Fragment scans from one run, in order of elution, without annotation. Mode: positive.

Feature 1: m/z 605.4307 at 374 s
518.958 -- 21
458.092 -- 20
452.910 -- 21
441.741 -- 20
437.236 -- 22
382.220 -- 20
355.122 -- 23
347.161 -- 20
315.190 -- 100
276.829 -- 20
199.093 -- 20
185.115 -- 26
165.089 -- 20
108.076 -- 21

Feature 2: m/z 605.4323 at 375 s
603.373 -- 16
494.189 -- 15
437.233 -- 26
415.994 -- 16
403.045 -- 15
385.308 -- 15
377.256 -- 14
335.093 -- 14
315.192 -- 100
312.881 -- 14
298.906 -- 13
296.914 -- 16
240.819 -- 17
205.180 -- 16

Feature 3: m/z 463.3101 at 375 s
463.304 -- 100
391.234 -- 7
377.186 -- 8
337.161 -- 7
315.188 -- 7
281.128 -- 7
201.072 -- 6
199.097 -- 18
186.100 -- 7
157.976 -- 7
142.056 -- 7
108.970 -- 8
107.088 -- 6
89.939 -- 7

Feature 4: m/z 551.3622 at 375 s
548.312 -- 100
546.575 -- 74
521.237 -- 74
508.336 -- 65
465.275 -- 93
465.245 -- 96
387.719 -- 93
335.242 -- 67
226.166 -- 91
181.148 -- 65
166.943 -- 77
156.086 -- 96
155.068 -- 79
133.070 -- 82

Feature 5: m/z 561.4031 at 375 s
561.396 -- 100
473.474 -- 4
429.518 -- 3
393.210 -- 8
378.316 -- 4
377.132 -- 3
374.717 -- 4
373.169 -- 4
314.891 -- 3
302.977 -- 3
277.177 -- 3
259.194 -- 4
215.086 -- 3
182.084 -- 4

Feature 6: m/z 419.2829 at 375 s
419.277 -- 100
413.359 -- 15
372.293 -- 15
335.151 -- 18
306.765 -- 15
293.153 -- 15
289.021 -- 19
254.928 -- 20
194.889 -- 15
191.143 -- 20
155.060 -- 16
154.017 -- 17
147.123 -- 19
132.092 -- 16

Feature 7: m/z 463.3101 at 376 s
463.304 -- 100
430.063 -- 11
392.144 -- 12
377.213 -- 11
372.144 -- 12
324.055 -- 11
301.123 -- 10
301.064 -- 10
287.960 -- 11
227.124 -- 11
219.210 -- 12
204.926 -- 9
201.070 -- 12
133.084 -- 12

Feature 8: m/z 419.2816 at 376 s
413.972 -- 69
382.905 -- 74
327.183 -- 89
325.156 -- 80
311.289 -- 83
292.197 -- 83
238.853 -- 83
230.155 -- 81
185.015 -- 69
163.139 -- 87
148.939 -- 94
133.022 -- 70
122.096 -- 100
113.059 -- 74

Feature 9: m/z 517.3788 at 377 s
517.372 -- 100
513.217 -- 4
474.219 -- 5
466.175 -- 5
427.129 -- 4
398.932 -- 5
386.790 -- 5
374.794 -- 5
345.905 -- 4
321.695 -- 5
316.274 -- 5
247.797 -- 4
178.987 -- 5
133.066 -- 4

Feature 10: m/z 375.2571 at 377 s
320.104 -- 100
307.086 -- 66
292.251 -- 43
291.218 -- 52
289.143 -- 52
273.018 -- 54
248.095 -- 39
229.145 -- 59
225.134 -- 74
212.143 -- 75
209.121 -- 74
185.112 -- 59
175.907 -- 74
116.939 -- 75

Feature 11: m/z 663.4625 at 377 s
607.399 -- 11
552.334 -- 25
551.331 -- 36
497.274 -- 16
496.264 -- 30
495.267 -- 91
440.205 -- 24
439.202 -- 100
384.143 -- 25
383.139 -- 71
328.080 -- 10
327.079 -- 46
307.110 -- 12
251.047 -- 12

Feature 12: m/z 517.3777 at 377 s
515.320 -- 77
509.585 -- 71
419.651 -- 73
406.088 -- 71
397.749 -- 75
350.212 -- 84
349.173 -- 70
344.134 -- 89
342.994 -- 100
326.834 -- 79
311.918 -- 77
289.062 -- 80
213.138 -- 100
87.983 -- 70

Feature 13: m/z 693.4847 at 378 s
693.476 -- 100
691.445 -- 14
689.711 -- 17
646.441 -- 15
633.338 -- 15
587.768 -- 15
478.224 -- 16
454.780 -- 18
424.349 -- 17
413.277 -- 17
265.160 -- 17
204.140 -- 16
158.853 -- 20
97.065 -- 16

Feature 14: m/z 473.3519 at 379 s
473.346 -- 100
453.203 -- 12
438.290 -- 12
403.433 -- 9
366.750 -- 11
339.307 -- 10
332.860 -- 10
305.136 -- 11
299.137 -- 12
252.902 -- 12
240.838 -- 9
178.945 -- 12
175.944 -- 11
150.950 -- 12

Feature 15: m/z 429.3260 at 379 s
427.244 -- 79
420.373 -- 63
404.189 -- 69
371.161 -- 65
346.230 -- 85
338.149 -- 83
311.294 -- 81
306.869 -- 79
301.282 -- 63
261.130 -- 75
223.807 -- 79
205.091 -- 85
189.794 -- 67
89.872 -- 100

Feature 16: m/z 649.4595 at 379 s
649.450 -- 100
620.913 -- 10
569.575 -- 10
522.056 -- 10
461.511 -- 13
379.205 -- 11
371.158 -- 11
350.208 -- 9
334.929 -- 12
293.168 -- 8
276.055 -- 9
266.880 -- 10
229.009 -- 11
49.079 -- 12

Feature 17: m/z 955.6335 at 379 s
699.999 -- 5
688.443 -- 6
687.444 -- 18
686.440 -- 40
685.435 -- 100
674.435 -- 5
671.605 -- 4
609.618 -- 5
531.562 -- 5
501.735 -- 4
492.862 -- 4
294.178 -- 7
293.171 -- 16
291.221 -- 5

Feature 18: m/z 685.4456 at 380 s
679.395 -- 81
663.439 -- 81
653.343 -- 89
605.423 -- 88
572.147 -- 77
553.329 -- 100
549.399 -- 75
544.395 -- 89
499.108 -- 100
493.751 -- 89
464.839 -- 86
443.799 -- 84
374.170 -- 75
208.931 -- 77

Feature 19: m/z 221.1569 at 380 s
171.114 -- 26
163.116 -- 27
147.115 -- 27
145.101 -- 28
135.080 -- 100
134.107 -- 36
121.064 -- 26
119.085 -- 39
112.081 -- 41
111.080 -- 46
109.103 -- 45
105.069 -- 44
95.102 -- 31
91.053 -- 45

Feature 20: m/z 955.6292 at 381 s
688.452 -- 8
687.439 -- 21
686.434 -- 55
685.435 -- 100
684.832 -- 5
684.314 -- 5
639.710 -- 6
626.676 -- 5
495.287 -- 5
398.916 -- 5
299.130 -- 5
294.190 -- 5
293.174 -- 24
271.055 -- 6

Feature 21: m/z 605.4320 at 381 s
603.500 -- 61
603.441 -- 100
560.708 -- 78
541.784 -- 62
536.460 -- 56
446.508 -- 58
378.029 -- 67
373.073 -- 72
364.033 -- 84
335.191 -- 80
331.227 -- 56
292.908 -- 56
230.998 -- 78
107.963 -- 64

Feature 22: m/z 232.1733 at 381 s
217.143 -- 100
216.138 -- 83
203.132 -- 75
202.124 -- 48
201.108 -- 55
200.099 -- 51
187.101 -- 56
184.112 -- 85
176.112 -- 51
162.042 -- 56
130.998 -- 49
119.082 -- 51
108.031 -- 50
106.062 -- 46

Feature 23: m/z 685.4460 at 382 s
683.422 -- 100
674.904 -- 49
641.110 -- 68
619.549 -- 50
605.413 -- 57
578.065 -- 58
567.500 -- 52
473.045 -- 51
441.203 -- 61
440.204 -- 79
405.382 -- 66
351.990 -- 49
319.005 -- 49
137.063 -- 57

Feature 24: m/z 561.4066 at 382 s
525.138 -- 80
500.348 -- 93
475.433 -- 80
462.229 -- 80
330.898 -- 80
322.337 -- 100
286.937 -- 100
281.294 -- 78
276.051 -- 81
216.129 -- 87
199.113 -- 89
178.022 -- 76
157.834 -- 87
156.946 -- 98

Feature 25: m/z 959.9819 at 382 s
900.260 -- 22
686.440 -- 44
685.598 -- 21
685.430 -- 100
659.191 -- 19
608.674 -- 22
407.890 -- 22
311.295 -- 20
305.104 -- 22
301.135 -- 43
297.242 -- 76
297.181 -- 23
293.170 -- 20
140.068 -- 21

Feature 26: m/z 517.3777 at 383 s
495.083 -- 59
442.212 -- 51
406.212 -- 41
395.485 -- 65
380.180 -- 44
370.364 -- 51
353.688 -- 66
338.830 -- 59
331.206 -- 100
304.302 -- 60
234.859 -- 60
226.831 -- 40
157.951 -- 49
149.136 -- 48

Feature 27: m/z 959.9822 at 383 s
903.513 -- 11
740.428 -- 9
687.431 -- 19
686.437 -- 20
685.439 -- 100
551.813 -- 9
301.327 -- 10
301.144 -- 9
298.243 -- 12
297.241 -- 33
296.146 -- 9
158.112 -- 11
126.084 -- 11
69.082 -- 9

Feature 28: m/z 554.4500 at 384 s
550.000 -- 21
384.949 -- 27
340.322 -- 92
300.291 -- 22
284.275 -- 30
283.261 -- 100
268.880 -- 22
245.930 -- 26
182.081 -- 26
149.951 -- 22
124.117 -- 26
123.115 -- 50
115.042 -- 28
102.095 -- 21

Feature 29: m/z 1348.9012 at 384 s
958.804 -- 5
897.570 -- 5
840.577 -- 5
703.373 -- 5
687.431 -- 20
686.847 -- 6
686.444 -- 57
685.718 -- 6
685.519 -- 5
685.435 -- 100
682.376 -- 5
617.822 -- 5
500.821 -- 6
371.150 -- 6

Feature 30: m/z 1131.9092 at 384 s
850.444 -- 7
685.430 -- 10
534.424 -- 7
470.447 -- 18
469.443 -- 26
469.377 -- 6
468.440 -- 100
368.406 -- 6
368.347 -- 21
366.144 -- 12
363.096 -- 6
328.323 -- 7
201.053 -- 7
123.123 -- 7

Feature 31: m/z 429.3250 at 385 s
429.319 -- 100
427.265 -- 7
416.055 -- 7
357.911 -- 9
343.149 -- 10
290.831 -- 7
289.742 -- 7
259.073 -- 8
214.156 -- 7
199.206 -- 7
185.018 -- 7
158.931 -- 9
136.921 -- 6
90.092 -- 9

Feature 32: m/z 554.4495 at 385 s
519.340 -- 30
476.246 -- 29
366.344 -- 34
341.314 -- 79
340.313 -- 100
339.021 -- 30
330.992 -- 33
284.268 -- 37
283.264 -- 85
281.979 -- 31
238.005 -- 33
115.040 -- 65
108.093 -- 34
102.091 -- 31

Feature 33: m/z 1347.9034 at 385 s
837.222 -- 3
688.436 -- 3
687.735 -- 3
687.445 -- 10
686.436 -- 47
686.309 -- 3
685.436 -- 100
685.246 -- 3
685.197 -- 4
659.289 -- 3
653.618 -- 3
490.837 -- 3
487.065 -- 3
247.224 -- 3

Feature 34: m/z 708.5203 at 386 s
658.354 -- 25
608.401 -- 43
608.369 -- 21
607.398 -- 38
563.700 -- 22
555.658 -- 25
495.267 -- 100
440.204 -- 28
439.207 -- 41
383.136 -- 21
337.023 -- 23
327.093 -- 20
262.228 -- 26
123.116 -- 20

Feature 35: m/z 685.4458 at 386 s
685.436 -- 100
681.166 -- 1
667.079 -- 1
657.154 -- 2
606.888 -- 1
595.664 -- 2
576.617 -- 1
498.275 -- 1
440.013 -- 2
401.293 -- 1
340.760 -- 1
330.088 -- 1
328.078 -- 1
107.975 -- 1

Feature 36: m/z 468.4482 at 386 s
468.443 -- 15
440.197 -- 14
394.366 -- 14
370.357 -- 12
369.352 -- 45
368.351 -- 78
366.361 -- 14
328.318 -- 27
312.293 -- 31
311.294 -- 100
128.063 -- 13
119.084 -- 11
105.067 -- 11
72.885 -- 13

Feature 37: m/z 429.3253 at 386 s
429.319 -- 100
406.750 -- 16
380.289 -- 12
341.168 -- 10
314.849 -- 15
279.052 -- 15
255.030 -- 11
224.895 -- 10
190.033 -- 12
175.920 -- 14
149.128 -- 11
147.079 -- 13
145.090 -- 10
130.969 -- 11

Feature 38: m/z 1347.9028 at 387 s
688.432 -- 3
687.440 -- 11
686.438 -- 38
685.550 -- 3
685.433 -- 100

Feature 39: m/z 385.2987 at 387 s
345.975 -- 100
293.150 -- 66
258.132 -- 81
255.122 -- 97
240.227 -- 73
233.096 -- 66
212.198 -- 68
153.057 -- 98
141.062 -- 92
135.045 -- 73
127.004 -- 69
111.116 -- 80
109.068 -- 75
107.082 -- 80

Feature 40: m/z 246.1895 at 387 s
232.164 -- 13
231.160 -- 53
230.153 -- 100
221.102 -- 6
219.823 -- 6
217.137 -- 11
216.139 -- 26
215.132 -- 25
214.120 -- 7
196.136 -- 5
189.115 -- 9
174.125 -- 8
120.094 -- 5
46.968 -- 5

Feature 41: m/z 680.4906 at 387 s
664.474 -- 23
663.454 -- 42
608.420 -- 22
607.379 -- 25
552.323 -- 22
551.325 -- 71
496.264 -- 41
495.263 -- 100
451.180 -- 23
440.212 -- 25
439.207 -- 75
383.142 -- 43
327.076 -- 27
255.893 -- 20

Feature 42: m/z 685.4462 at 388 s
665.825 -- 70
632.217 -- 62
625.125 -- 68
467.749 -- 65
444.827 -- 58
434.134 -- 57
400.193 -- 57
389.127 -- 56
382.115 -- 63
350.294 -- 58
321.855 -- 56
309.206 -- 87
297.243 -- 100
285.694 -- 68

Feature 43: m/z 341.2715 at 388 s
316.975 -- 89
289.166 -- 78
264.997 -- 82
249.067 -- 62
238.158 -- 51
213.036 -- 84
211.135 -- 60
176.932 -- 78
150.930 -- 82
124.121 -- 100
109.101 -- 36

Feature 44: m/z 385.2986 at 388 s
385.295 -- 100
381.085 -- 16
345.213 -- 17
342.294 -- 15
325.856 -- 16
309.204 -- 16
306.991 -- 15
301.082 -- 15
299.213 -- 19
293.141 -- 25
183.017 -- 17
181.049 -- 15
163.149 -- 22
153.051 -- 17

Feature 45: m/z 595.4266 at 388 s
593.315 -- 8
592.007 -- 6
337.220 -- 6
322.816 -- 7
311.210 -- 10
310.209 -- 38
309.204 -- 100
308.909 -- 7
303.917 -- 6
227.776 -- 8
227.217 -- 8
222.152 -- 6
221.168 -- 8
148.968 -- 6

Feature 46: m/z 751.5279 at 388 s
711.379 -- 38
710.963 -- 33
710.369 -- 75
709.369 -- 100
696.355 -- 34
693.343 -- 38
685.479 -- 32
685.426 -- 46
653.369 -- 31
433.160 -- 33
404.097 -- 32
372.735 -- 37
269.122 -- 35
259.162 -- 31

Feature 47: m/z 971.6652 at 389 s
703.440 -- 8
687.438 -- 12
686.436 -- 39
685.430 -- 100
643.021 -- 7
536.635 -- 7
486.476 -- 7
311.254 -- 11
311.190 -- 9
309.202 -- 11
309.177 -- 9
306.259 -- 9
245.852 -- 7
45.017 -- 7

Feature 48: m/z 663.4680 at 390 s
663.464 -- 97
607.388 -- 18
552.329 -- 15
551.325 -- 37
497.277 -- 7
496.267 -- 37
495.265 -- 94
440.203 -- 31
439.201 -- 100
384.146 -- 20
383.140 -- 74
327.077 -- 44
307.111 -- 9
251.046 -- 12

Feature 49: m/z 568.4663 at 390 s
568.458 -- 12
370.383 -- 8
369.358 -- 22
368.351 -- 100
328.325 -- 9
326.308 -- 8
312.294 -- 21
311.293 -- 58
310.313 -- 9
267.980 -- 9
181.164 -- 10
178.128 -- 9
123.118 -- 16
102.090 -- 23

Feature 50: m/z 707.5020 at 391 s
696.811 -- 73
693.516 -- 76
663.464 -- 96
651.294 -- 61
553.331 -- 86
503.787 -- 67
495.262 -- 100
440.194 -- 87
439.201 -- 80
381.011 -- 63
351.244 -- 64
350.677 -- 86
347.657 -- 76
126.149 -- 67

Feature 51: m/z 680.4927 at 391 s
663.453 -- 44
607.390 -- 87
552.334 -- 43
551.324 -- 100
495.261 -- 55
440.215 -- 32
439.200 -- 76
422.301 -- 33
384.141 -- 73
383.136 -- 95
364.181 -- 34
328.091 -- 33
229.220 -- 30
95.005 -- 45

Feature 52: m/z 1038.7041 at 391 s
686.440 -- 20
685.434 -- 74
655.013 -- 20
620.932 -- 20
379.307 -- 20
378.986 -- 24
377.250 -- 45
376.319 -- 25
376.248 -- 100
375.244 -- 36
375.102 -- 23
371.188 -- 18
346.860 -- 21
251.009 -- 18

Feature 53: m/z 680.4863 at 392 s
608.387 -- 31
607.383 -- 97
552.342 -- 32
551.410 -- 24
551.320 -- 49
496.264 -- 48
495.262 -- 100
490.911 -- 29
442.957 -- 27
439.205 -- 78
384.156 -- 33
291.153 -- 22
251.044 -- 23
145.018 -- 24

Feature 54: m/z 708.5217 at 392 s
663.475 -- 34
607.391 -- 44
552.315 -- 41
551.329 -- 100
550.177 -- 22
495.259 -- 29
493.485 -- 23
440.202 -- 29
439.203 -- 52
419.235 -- 21
383.140 -- 33
184.882 -- 21
133.988 -- 25
107.969 -- 20

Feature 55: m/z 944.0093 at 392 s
941.601 -- 15
687.431 -- 23
686.434 -- 44
686.182 -- 14
685.434 -- 100
577.869 -- 16
570.040 -- 15
440.510 -- 18
378.807 -- 14
284.231 -- 14
281.197 -- 15
217.208 -- 16
153.997 -- 20
135.006 -- 16

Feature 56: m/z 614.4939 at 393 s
612.347 -- 94
607.442 -- 75
583.817 -- 77
579.588 -- 91
554.368 -- 72
547.301 -- 74
423.197 -- 74
416.255 -- 72
413.068 -- 100
281.154 -- 83
260.153 -- 70
259.165 -- 72
208.158 -- 89
133.084 -- 85

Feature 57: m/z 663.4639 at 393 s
552.332 -- 18
551.328 -- 36
497.269 -- 9
496.269 -- 28
495.265 -- 89
440.205 -- 18
439.203 -- 100
384.145 -- 21
383.141 -- 72
363.168 -- 7
328.075 -- 8
327.077 -- 33
251.046 -- 8
147.119 -- 6

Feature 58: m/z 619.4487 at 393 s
616.512 -- 78
577.716 -- 96
561.104 -- 82
558.782 -- 73
540.686 -- 71
530.360 -- 86
527.481 -- 86
440.334 -- 75
437.236 -- 78
386.974 -- 96
369.916 -- 100
316.890 -- 78
258.004 -- 86
189.134 -- 86

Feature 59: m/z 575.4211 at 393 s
575.413 -- 100
573.386 -- 4
536.027 -- 2
532.549 -- 2
518.986 -- 2
407.167 -- 2
395.228 -- 3
393.209 -- 6
309.196 -- 2
260.028 -- 2
252.082 -- 2
244.008 -- 3
226.091 -- 3
159.147 -- 2

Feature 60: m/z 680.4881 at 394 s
677.420 -- 30
608.405 -- 31
607.407 -- 63
551.328 -- 98
496.266 -- 39
495.263 -- 100
495.003 -- 32
441.091 -- 36
440.205 -- 49
439.203 -- 38
386.199 -- 25
327.081 -- 32
303.133 -- 26
298.167 -- 26

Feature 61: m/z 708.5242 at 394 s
636.317 -- 42
607.382 -- 100
572.304 -- 44
553.329 -- 65
551.322 -- 92
495.260 -- 85
440.206 -- 56
439.197 -- 99
398.749 -- 43
384.145 -- 48
383.138 -- 71
370.364 -- 44
327.072 -- 49
246.867 -- 49

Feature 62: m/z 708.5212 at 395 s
664.454 -- 27
663.453 -- 42
607.385 -- 53
596.047 -- 27
556.108 -- 28
552.328 -- 27
495.263 -- 67
491.930 -- 27
440.194 -- 27
439.203 -- 100
384.160 -- 27
327.946 -- 28
143.090 -- 27
142.075 -- 26

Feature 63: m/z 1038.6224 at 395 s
808.992 -- 15
687.446 -- 22
686.437 -- 43
685.432 -- 100
401.799 -- 18
378.283 -- 20
377.305 -- 18
376.317 -- 19
375.312 -- 17
375.254 -- 32
375.152 -- 15
371.173 -- 15
197.974 -- 15
142.151 -- 15

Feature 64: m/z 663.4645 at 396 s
663.462 -- 20
607.389 -- 16
552.328 -- 17
551.326 -- 53
496.266 -- 31
495.263 -- 100
440.205 -- 27
439.203 -- 88
384.143 -- 22
383.139 -- 82
328.078 -- 8
327.077 -- 45
307.108 -- 12
147.117 -- 9

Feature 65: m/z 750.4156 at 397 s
711.379 -- 78
710.370 -- 37
709.381 -- 100
693.347 -- 27
685.431 -- 52
664.398 -- 27
663.447 -- 23
566.250 -- 23
332.896 -- 40
327.075 -- 22
256.134 -- 27
230.058 -- 25
226.195 -- 25
212.964 -- 22

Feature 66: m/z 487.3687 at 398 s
401.764 -- 78
393.951 -- 80
366.129 -- 100
352.801 -- 86
329.029 -- 80
277.721 -- 75
251.142 -- 75
216.877 -- 92
209.113 -- 90
167.195 -- 88
165.163 -- 83
156.888 -- 93
154.054 -- 90
127.078 -- 85

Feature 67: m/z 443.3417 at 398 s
441.421 -- 52
414.939 -- 59
353.676 -- 53
353.183 -- 100
352.667 -- 59
344.666 -- 58
331.057 -- 59
263.047 -- 53
262.051 -- 49
261.142 -- 54
188.871 -- 63
160.211 -- 58
147.120 -- 66
117.090 -- 47

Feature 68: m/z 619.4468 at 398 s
560.873 -- 97
483.929 -- 100
480.232 -- 65
431.265 -- 65
423.964 -- 67
404.289 -- 86
359.204 -- 70
327.839 -- 71
323.937 -- 84
279.215 -- 78
277.134 -- 65
275.259 -- 65
251.852 -- 67
101.064 -- 68

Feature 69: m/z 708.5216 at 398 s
677.410 -- 30
608.395 -- 30
607.391 -- 92
553.326 -- 43
551.320 -- 100
497.275 -- 28
496.250 -- 43
495.263 -- 71
494.702 -- 27
481.529 -- 25
439.211 -- 80
383.131 -- 51
348.304 -- 31
304.920 -- 25

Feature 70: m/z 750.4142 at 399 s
712.387 -- 46
711.384 -- 58
710.459 -- 21
710.382 -- 26
709.375 -- 100
694.356 -- 30
693.341 -- 23
686.422 -- 19
685.443 -- 53
581.641 -- 17
388.242 -- 59
364.064 -- 18
277.121 -- 21
107.971 -- 18

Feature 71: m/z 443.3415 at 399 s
441.810 -- 67
354.192 -- 45
354.167 -- 46
353.677 -- 69
352.683 -- 100
325.651 -- 54
287.143 -- 46
272.183 -- 48
230.064 -- 49
206.819 -- 52
157.092 -- 56
149.131 -- 54
147.118 -- 60
95.087 -- 48

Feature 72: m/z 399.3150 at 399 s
341.091 -- 78
325.152 -- 65
308.032 -- 86
274.094 -- 90
256.153 -- 65
243.272 -- 74
210.878 -- 62
189.161 -- 74
188.136 -- 67
187.086 -- 100
173.133 -- 88
148.124 -- 78
132.078 -- 100
119.088 -- 98

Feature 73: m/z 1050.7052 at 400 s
686.450 -- 17
685.432 -- 19
495.256 -- 8
389.846 -- 6
389.249 -- 17
388.244 -- 100
331.960 -- 5
276.177 -- 6
276.124 -- 6
224.153 -- 6
194.114 -- 5
176.123 -- 6
140.125 -- 5
123.143 -- 5

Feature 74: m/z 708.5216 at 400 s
680.403 -- 36
670.466 -- 36
663.458 -- 60
552.321 -- 65
551.325 -- 81
496.263 -- 50
495.264 -- 100
439.211 -- 49
439.198 -- 56
384.122 -- 36
383.142 -- 87
331.032 -- 34
185.888 -- 35
171.065 -- 46

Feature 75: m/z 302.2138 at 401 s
300.226 -- 39
239.164 -- 52
231.189 -- 43
212.246 -- 100
201.160 -- 43
189.934 -- 59
189.114 -- 38
156.083 -- 48
144.090 -- 43
119.935 -- 45
116.054 -- 54
115.053 -- 49
108.083 -- 44
91.053 -- 54

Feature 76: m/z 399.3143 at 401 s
364.960 -- 79
343.045 -- 79
332.300 -- 83
312.164 -- 94
281.064 -- 88
280.064 -- 79
262.044 -- 90
223.022 -- 100
198.137 -- 92
194.123 -- 96
186.002 -- 96
145.092 -- 96
139.991 -- 96
118.975 -- 81

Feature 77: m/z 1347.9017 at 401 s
688.442 -- 3
687.439 -- 13
686.438 -- 44
685.435 -- 100
663.448 -- 3

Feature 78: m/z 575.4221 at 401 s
572.862 -- 88
497.499 -- 56
465.217 -- 59
408.200 -- 52
399.708 -- 73
334.237 -- 69
293.239 -- 56
293.170 -- 88
279.086 -- 52
235.139 -- 61
233.129 -- 100
220.940 -- 52
164.905 -- 64
147.111 -- 48

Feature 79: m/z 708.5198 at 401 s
688.494 -- 29
663.457 -- 30
607.386 -- 44
561.392 -- 27
552.334 -- 30
551.326 -- 38
496.263 -- 74
495.266 -- 65
470.758 -- 24
440.214 -- 25
439.212 -- 100
383.138 -- 40
307.112 -- 38
123.125 -- 28

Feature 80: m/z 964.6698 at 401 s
815.777 -- 8
687.441 -- 11
686.435 -- 41
685.433 -- 100
550.458 -- 7
424.874 -- 7
304.293 -- 10
303.181 -- 7
302.211 -- 7
301.147 -- 8
203.038 -- 7
175.949 -- 7
174.187 -- 7
111.041 -- 8

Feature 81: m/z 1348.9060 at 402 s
688.446 -- 5
687.441 -- 18
686.440 -- 53
685.435 -- 100
685.190 -- 2

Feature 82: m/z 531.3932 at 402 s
531.386 -- 100
529.787 -- 11
493.326 -- 12
476.384 -- 10
471.570 -- 10
466.325 -- 11
445.704 -- 12
424.886 -- 11
393.311 -- 10
374.836 -- 9
278.046 -- 11
153.989 -- 12
153.001 -- 10
135.001 -- 9

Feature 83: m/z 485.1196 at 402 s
482.345 -- 62
462.542 -- 85
388.389 -- 85
380.820 -- 67
363.760 -- 84
362.777 -- 100
305.034 -- 60
302.115 -- 80
240.190 -- 78
227.172 -- 67
206.905 -- 89
185.115 -- 100
133.066 -- 100
52.031 -- 71

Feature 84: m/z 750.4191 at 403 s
748.409 -- 18
712.382 -- 59
711.379 -- 75
710.372 -- 72
709.375 -- 100
693.330 -- 40
691.473 -- 24
686.438 -- 24
655.320 -- 19
548.242 -- 18
537.843 -- 18
431.107 -- 19
414.764 -- 19
368.344 -- 20

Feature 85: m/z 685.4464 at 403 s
683.151 -- 49
676.381 -- 46
655.395 -- 51
654.320 -- 44
604.669 -- 45
553.336 -- 66
551.359 -- 46
497.286 -- 53
441.212 -- 63
426.726 -- 49
383.123 -- 100
363.266 -- 46
279.179 -- 49
251.022 -- 46

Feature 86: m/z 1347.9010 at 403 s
688.442 -- 2
687.443 -- 11
686.436 -- 45
685.435 -- 100

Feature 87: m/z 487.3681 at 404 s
485.348 -- 74
448.495 -- 97
444.877 -- 88
424.316 -- 74
361.187 -- 91
335.858 -- 79
318.245 -- 60
305.094 -- 72
277.094 -- 72
266.188 -- 74
234.892 -- 65
216.923 -- 67
172.032 -- 100
121.062 -- 77

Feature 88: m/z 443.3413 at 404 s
443.337 -- 100
403.213 -- 19
401.803 -- 10
354.670 -- 10
354.186 -- 13
353.679 -- 19
353.174 -- 23
352.681 -- 12
344.658 -- 11
306.061 -- 12
278.092 -- 10
266.084 -- 10
265.159 -- 11
184.893 -- 11

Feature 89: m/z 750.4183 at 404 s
713.953 -- 23
712.370 -- 35
711.379 -- 80
710.384 -- 76
709.380 -- 100
695.351 -- 21
694.360 -- 18
693.346 -- 33
685.443 -- 65
441.270 -- 19
368.363 -- 17
333.077 -- 21
217.082 -- 19
211.853 -- 19

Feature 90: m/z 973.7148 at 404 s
688.415 -- 27
687.447 -- 31
686.445 -- 69
685.430 -- 80
552.332 -- 27
441.032 -- 32
414.874 -- 27
313.251 -- 61
312.267 -- 64
311.254 -- 100
311.182 -- 34
309.266 -- 32
309.210 -- 35
309.157 -- 27

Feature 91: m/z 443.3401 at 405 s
443.334 -- 100
440.427 -- 13
420.263 -- 13
403.195 -- 12
389.056 -- 11
353.175 -- 12
352.673 -- 35
342.025 -- 11
319.998 -- 12
281.038 -- 11
279.089 -- 12
278.085 -- 13
258.065 -- 13
147.115 -- 11

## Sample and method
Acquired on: maXis
Extract: methanol
Dose: 10 µM
Run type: standard
Study: NIH Pharmacologically Active Library
MassIVE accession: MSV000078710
